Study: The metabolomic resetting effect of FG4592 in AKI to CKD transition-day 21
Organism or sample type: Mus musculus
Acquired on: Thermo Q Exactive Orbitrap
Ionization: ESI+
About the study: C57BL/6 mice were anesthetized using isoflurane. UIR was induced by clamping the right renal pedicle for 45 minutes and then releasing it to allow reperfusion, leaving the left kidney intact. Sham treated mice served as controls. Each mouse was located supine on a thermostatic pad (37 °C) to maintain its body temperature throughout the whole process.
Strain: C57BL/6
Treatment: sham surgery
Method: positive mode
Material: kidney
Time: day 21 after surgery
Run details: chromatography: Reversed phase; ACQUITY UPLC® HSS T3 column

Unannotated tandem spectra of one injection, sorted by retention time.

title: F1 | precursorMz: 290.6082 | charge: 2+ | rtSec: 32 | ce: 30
# m/z (Th) | intensity
519.1627 | 80
518.1624 | 32
425.2018 | 21
387.6559 | 20
383.1675 | 33
382.1682 | 82
359.1775 | 22
226.9403 | 24
225.9429 | 22
213.9561 | 100
188.9247 | 23
165.6049 | 17
163.3290 | 17
126.2167 | 18
121.1018 | 19
100.2219 | 16
95.0859 | 31
93.6293 | 19
93.0704 | 36
91.0548 | 22
81.0704 | 35
79.0547 | 34
75.9571 | 16
67.0548 | 23
63.3487 | 17
62.0608 | 29
59.6010 | 16
53.8096 | 17
$$$$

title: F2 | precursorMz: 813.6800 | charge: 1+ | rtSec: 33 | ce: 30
# m/z (Th) | intensity
674.9617 | 100
652.7772 | 90
504.2832 | 83
331.3959 | 84
300.0379 | 80
199.1185 | 89
147.9052 | 75
$$$$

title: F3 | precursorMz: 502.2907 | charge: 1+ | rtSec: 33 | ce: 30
# m/z (Th) | intensity
239.0928 | 33
159.2934 | 26
109.3741 | 26
95.9723 | 29
94.5764 | 30
92.6768 | 100
92.6708 | 84
71.4008 | 23
55.3231 | 26
52.8896 | 26
$$$$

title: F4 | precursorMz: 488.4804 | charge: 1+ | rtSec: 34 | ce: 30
# m/z (Th) | intensity
362.0023 | 100
150.0473 | 95
72.0328 | 83
62.0778 | 80
$$$$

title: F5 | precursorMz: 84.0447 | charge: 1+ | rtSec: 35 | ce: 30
# m/z (Th) | intensity
84.0448 | 100
67.0549 | 1
57.0342 | 1
56.0502 | 23
55.0550 | 2
$$$$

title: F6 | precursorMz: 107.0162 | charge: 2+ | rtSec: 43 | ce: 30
# m/z (Th) | intensity
119.0604 | 6
109.0649 | 14
107.0163 | 18
105.0701 | 20
91.0546 | 34
80.0499 | 9
79.0547 | 31
65.0392 | 4
62.9906 | 100
60.0451 | 15
$$$$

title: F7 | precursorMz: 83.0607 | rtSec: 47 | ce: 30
# m/z (Th) | intensity
83.0608 | 22
80.0347 | 4
71.0296 | 7
56.0502 | 100
55.0550 | 27
55.0186 | 5
53.0030 | 5
$$$$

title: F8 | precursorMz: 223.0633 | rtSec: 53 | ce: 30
# m/z (Th) | intensity
223.0617 | 4
200.9722 | 13
177.9563 | 12
167.0337 | 5
165.0546 | 9
159.9689 | 5
156.9824 | 5
155.9745 | 13
150.0265 | 5
149.0232 | 100
121.0650 | 3
93.0701 | 3
58.0658 | 3
57.0706 | 10
$$$$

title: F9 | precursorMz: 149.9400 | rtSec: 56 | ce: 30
# m/z (Th) | intensity
149.9404 | 4
132.0655 | 4
131.9299 | 4
130.9661 | 15
125.9610 | 8
122.0317 | 17
121.0393 | 16
121.0285 | 100
111.0443 | 4
107.9506 | 10
105.0696 | 4
93.0337 | 5
90.9035 | 4
89.9404 | 16
65.0391 | 25
56.0502 | 4
$$$$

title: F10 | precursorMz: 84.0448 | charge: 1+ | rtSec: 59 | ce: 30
# m/z (Th) | intensity
84.0448 | 100
67.0549 | 1
57.0342 | 1
56.0502 | 21
55.0550 | 2
53.0030 | 1
$$$$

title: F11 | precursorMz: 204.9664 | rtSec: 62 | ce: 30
# m/z (Th) | intensity
181.9504 | 3
149.0231 | 100
57.0706 | 43
$$$$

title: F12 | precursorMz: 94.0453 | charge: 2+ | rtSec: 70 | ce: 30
# m/z (Th) | intensity
100.0246 | 4
82.5375 | 5
80.5354 | 7
80.0348 | 49
72.0283 | 5
71.5301 | 14
71.0296 | 100
68.5270 | 7
59.5218 | 11
$$$$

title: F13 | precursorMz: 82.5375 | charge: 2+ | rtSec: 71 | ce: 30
# m/z (Th) | intensity
100.0246 | 8
82.5375 | 5
81.0335 | 4
80.5354 | 7
80.0348 | 50
72.0284 | 8
71.5301 | 15
71.0297 | 100
68.5270 | 19
62.0243 | 3
60.0222 | 5
59.5218 | 30
58.9985 | 4
$$$$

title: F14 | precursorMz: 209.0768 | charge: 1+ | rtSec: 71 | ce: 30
# m/z (Th) | intensity
209.0768 | 10
205.0730 | 5
204.0716 | 40
200.0766 | 3
187.0627 | 12
186.0611 | 100
176.0767 | 20
168.0498 | 5
164.0402 | 4
162.9936 | 7
158.0660 | 13
146.0297 | 6
132.0656 | 4
84.9602 | 7
$$$$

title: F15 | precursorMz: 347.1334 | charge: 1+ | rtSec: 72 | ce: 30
# m/z (Th) | intensity
309.0815 | 5
300.9050 | 4
276.0350 | 6
254.0208 | 13
253.0190 | 100
236.0106 | 5
235.0084 | 38
218.9835 | 3
$$$$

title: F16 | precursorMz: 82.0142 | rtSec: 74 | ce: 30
# m/z (Th) | intensity
82.0142 | 4
80.0348 | 56
71.0296 | 100
62.0243 | 3
58.9985 | 4
$$$$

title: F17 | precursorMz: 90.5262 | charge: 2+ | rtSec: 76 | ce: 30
# m/z (Th) | intensity
118.0352 | 6
100.0246 | 5
97.0285 | 4
88.0235 | 21
85.5209 | 9
82.5376 | 10
80.0348 | 50
79.0183 | 9
76.5156 | 38
73.0847 | 6
73.0474 | 3
72.9376 | 4
72.0813 | 100
71.0296 | 68
70.0657 | 5
68.5269 | 7
67.5105 | 23
61.0291 | 7
59.5217 | 8
58.5052 | 4
56.9655 | 87
$$$$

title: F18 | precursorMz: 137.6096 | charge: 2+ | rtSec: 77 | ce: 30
# m/z (Th) | intensity
215.1388 | 12
173.1283 | 5
156.0653 | 8
137.6098 | 61
133.1053 | 6
132.1019 | 90
120.0445 | 10
110.0603 | 37
109.0650 | 6
108.5751 | 7
108.0734 | 61
102.0916 | 33
96.0447 | 19
95.0858 | 22
95.0494 | 5
93.0703 | 6
92.0499 | 6
90.9480 | 6
85.0709 | 10
84.0448 | 6
82.0656 | 8
81.0703 | 33
73.0290 | 5
67.0548 | 4
60.0815 | 100
59.0737 | 15
58.0659 | 10
56.0502 | 8
$$$$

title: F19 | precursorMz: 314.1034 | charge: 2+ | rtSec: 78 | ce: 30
# m/z (Th) | intensity
298.1607 | 7
297.1770 | 6
178.0648 | 15
177.0609 | 100
169.0948 | 5
163.0794 | 3
162.0759 | 49
144.0654 | 7
126.0550 | 3
124.0159 | 4
109.0285 | 8
81.0340 | 3
71.0861 | 4
62.0608 | 10
57.0705 | 3
$$$$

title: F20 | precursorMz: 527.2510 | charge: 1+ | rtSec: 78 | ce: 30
# m/z (Th) | intensity
359.1636 | 9
223.0454 | 3
207.0505 | 14
192.0803 | 4
191.0766 | 100
$$$$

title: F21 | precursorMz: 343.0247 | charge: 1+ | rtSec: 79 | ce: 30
# m/z (Th) | intensity
301.1409 | 6
208.0544 | 3
207.0710 | 9
207.0507 | 100
191.0766 | 16
189.0611 | 5
122.9246 | 11
62.9824 | 5
$$$$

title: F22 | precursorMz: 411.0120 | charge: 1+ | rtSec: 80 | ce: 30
# m/z (Th) | intensity
207.0506 | 52
191.0765 | 23
190.9117 | 5
122.9246 | 100
$$$$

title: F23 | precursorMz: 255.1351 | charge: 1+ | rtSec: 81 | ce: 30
# m/z (Th) | intensity
140.1432 | 59
120.0031 | 100
84.0812 | 31
57.0707 | 28
$$$$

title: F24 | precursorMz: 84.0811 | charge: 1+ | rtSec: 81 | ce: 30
# m/z (Th) | intensity
84.0812 | 100
67.0549 | 3
57.0341 | 1
56.0502 | 27
55.0549 | 2
$$$$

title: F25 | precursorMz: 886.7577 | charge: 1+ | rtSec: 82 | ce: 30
# m/z (Th) | intensity
394.8741 | 5
378.8985 | 5
326.8864 | 5
310.9120 | 3
274.8728 | 17
258.8990 | 100
242.9250 | 76
226.9511 | 9
207.0502 | 4
206.8857 | 5
190.9117 | 23
174.9378 | 12
124.9226 | 5
122.9245 | 82
106.9506 | 13
$$$$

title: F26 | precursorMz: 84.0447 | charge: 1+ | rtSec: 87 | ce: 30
# m/z (Th) | intensity
84.0448 | 100
56.0502 | 40
$$$$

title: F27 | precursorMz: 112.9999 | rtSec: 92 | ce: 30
# m/z (Th) | intensity
113.0000 | 100
98.9843 | 1
96.0083 | 1
86.0717 | 1
70.0657 | 1
70.0293 | 1
68.0501 | 1
$$$$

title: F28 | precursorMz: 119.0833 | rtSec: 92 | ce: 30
# m/z (Th) | intensity
59.0737 | 100
58.0658 | 62
$$$$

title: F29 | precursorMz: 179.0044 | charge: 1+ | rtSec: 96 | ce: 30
# m/z (Th) | intensity
179.0046 | 100
160.9942 | 1
136.9940 | 1
119.9915 | 7
104.9684 | 1
$$$$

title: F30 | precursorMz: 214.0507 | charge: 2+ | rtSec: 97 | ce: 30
# m/z (Th) | intensity
308.0905 | 11
245.0588 | 5
233.0587 | 28
179.0482 | 47
177.9989 | 5
177.0326 | 18
173.0917 | 5
170.1285 | 4
162.0217 | 35
153.5411 | 7
146.5244 | 35
144.0111 | 6
141.0002 | 5
136.0391 | 5
131.0460 | 5
130.5386 | 20
130.0498 | 28
120.0114 | 53
111.0554 | 7
98.0603 | 4
92.0167 | 5
84.0448 | 18
76.0398 | 8
76.0220 | 32
74.0064 | 100
73.0289 | 9
60.0815 | 10
59.9910 | 15
$$$$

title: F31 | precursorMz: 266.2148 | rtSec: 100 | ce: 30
# m/z (Th) | intensity
135.1209 | 15
134.1174 | 100
102.0916 | 5
$$$$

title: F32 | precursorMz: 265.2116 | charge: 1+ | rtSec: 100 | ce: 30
# m/z (Th) | intensity
135.1212 | 4
134.1175 | 100
102.0915 | 4
$$$$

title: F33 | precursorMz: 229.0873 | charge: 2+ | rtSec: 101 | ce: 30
# m/z (Th) | intensity
310.1176 | 5
229.0855 | 11
211.9411 | 10
210.9333 | 5
207.0934 | 7
206.8908 | 10
205.9273 | 28
190.5462 | 5
187.9165 | 12
186.1059 | 100
185.0980 | 58
183.1150 | 5
177.5566 | 6
169.0604 | 9
166.0976 | 8
155.5613 | 20
148.0433 | 4
127.0325 | 74
126.0246 | 21
125.0168 | 16
116.0707 | 13
115.5517 | 7
114.0663 | 11
93.5573 | 6
70.0658 | 13
60.0815 | 77
59.0737 | 11
58.0658 | 12
$$$$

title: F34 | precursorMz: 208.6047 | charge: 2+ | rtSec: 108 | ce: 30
# m/z (Th) | intensity
225.0427 | 41
191.1430 | 30
191.1067 | 14
191.0821 | 19
181.0972 | 84
168.0834 | 32
167.5915 | 38
162.0908 | 41
155.5917 | 16
151.1114 | 19
149.0706 | 36
146.5866 | 45
145.0808 | 86
136.0759 | 54
135.0803 | 14
132.5892 | 32
130.0858 | 15
130.0755 | 34
124.0756 | 15
123.5835 | 15
120.0811 | 38
120.0113 | 14
109.0646 | 16
84.0815 | 62
84.0447 | 32
70.0658 | 100
60.0814 | 48
60.0451 | 40
$$$$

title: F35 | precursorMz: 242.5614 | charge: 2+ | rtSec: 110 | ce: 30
# m/z (Th) | intensity
308.0909 | 23
291.0639 | 5
245.0594 | 5
235.0203 | 10
233.0587 | 20
231.0431 | 5
197.1286 | 12
189.0388 | 5
180.0511 | 6
179.0484 | 65
177.0331 | 9
162.0218 | 31
153.6124 | 5
153.1018 | 4
145.0971 | 29
132.1019 | 6
131.0452 | 5
130.0498 | 16
128.0705 | 71
120.0114 | 5
88.0396 | 6
86.0968 | 4
84.0813 | 7
84.0449 | 9
82.0657 | 4
76.0398 | 100
76.0220 | 22
74.0064 | 29
$$$$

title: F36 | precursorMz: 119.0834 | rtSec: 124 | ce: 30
# m/z (Th) | intensity
73.0847 | 8
72.0814 | 100
55.0550 | 7
$$$$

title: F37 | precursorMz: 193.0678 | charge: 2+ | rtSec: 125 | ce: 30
# m/z (Th) | intensity
284.0807 | 13
236.0771 | 5
191.1173 | 3
170.5669 | 6
170.0652 | 37
153.0405 | 45
146.0268 | 6
138.1008 | 6
137.5992 | 27
137.0650 | 3
136.0617 | 100
135.0440 | 6
134.0811 | 3
130.0501 | 4
122.0274 | 4
103.0215 | 9
97.0289 | 3
88.0219 | 18
84.0812 | 8
61.0114 | 5
58.0657 | 4
56.0502 | 45
$$$$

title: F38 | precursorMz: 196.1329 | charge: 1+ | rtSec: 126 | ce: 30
# m/z (Th) | intensity
196.1332 | 100
58.0658 | 1
$$$$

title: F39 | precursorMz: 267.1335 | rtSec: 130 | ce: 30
# m/z (Th) | intensity
136.0617 | 100
$$$$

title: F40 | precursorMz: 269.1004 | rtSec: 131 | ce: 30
# m/z (Th) | intensity
137.0661 | 11
136.0617 | 100
$$$$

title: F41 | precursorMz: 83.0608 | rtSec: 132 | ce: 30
# m/z (Th) | intensity
83.0608 | 24
80.0349 | 4
71.0297 | 9
57.0455 | 4
56.0502 | 100
55.0550 | 30
55.0186 | 5
53.0030 | 6
$$$$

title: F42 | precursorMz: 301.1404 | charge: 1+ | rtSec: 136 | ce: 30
# m/z (Th) | intensity
301.1419 | 100
278.9189 | 13
262.0787 | 13
245.0780 | 19
221.9894 | 12
210.1177 | 13
137.0754 | 12
116.0715 | 15
105.0117 | 11
96.0172 | 12
84.0813 | 19
81.9257 | 11
77.9896 | 11
$$$$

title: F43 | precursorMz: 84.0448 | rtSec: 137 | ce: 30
# m/z (Th) | intensity
84.0448 | 100
67.0548 | 1
57.0342 | 1
56.0503 | 23
55.0550 | 2
53.0030 | 1
$$$$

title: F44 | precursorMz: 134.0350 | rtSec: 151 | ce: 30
# m/z (Th) | intensity
88.1033 | 4
88.0219 | 9
87.1001 | 100
87.0267 | 19
86.0969 | 32
70.0738 | 8
69.0705 | 3
61.0114 | 10
$$$$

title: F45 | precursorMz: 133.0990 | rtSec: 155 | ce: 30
# m/z (Th) | intensity
87.1001 | 13
86.0969 | 100
69.0705 | 9
$$$$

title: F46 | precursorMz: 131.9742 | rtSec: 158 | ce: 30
# m/z (Th) | intensity
86.0969 | 100
69.0705 | 8
$$$$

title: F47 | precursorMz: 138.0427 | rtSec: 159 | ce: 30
# m/z (Th) | intensity
119.0353 | 93
110.0351 | 100
95.0862 | 33
94.0405 | 67
81.0704 | 47
$$$$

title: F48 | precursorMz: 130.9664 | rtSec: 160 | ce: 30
# m/z (Th) | intensity
86.0968 | 100
84.0449 | 14
69.0705 | 7
$$$$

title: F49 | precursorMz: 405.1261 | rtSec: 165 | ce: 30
# m/z (Th) | intensity
137.0457 | 100
97.0289 | 5
$$$$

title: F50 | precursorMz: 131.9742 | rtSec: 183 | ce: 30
# m/z (Th) | intensity
86.0969 | 100
$$$$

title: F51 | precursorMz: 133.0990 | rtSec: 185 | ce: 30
# m/z (Th) | intensity
87.1002 | 11
86.0969 | 100
$$$$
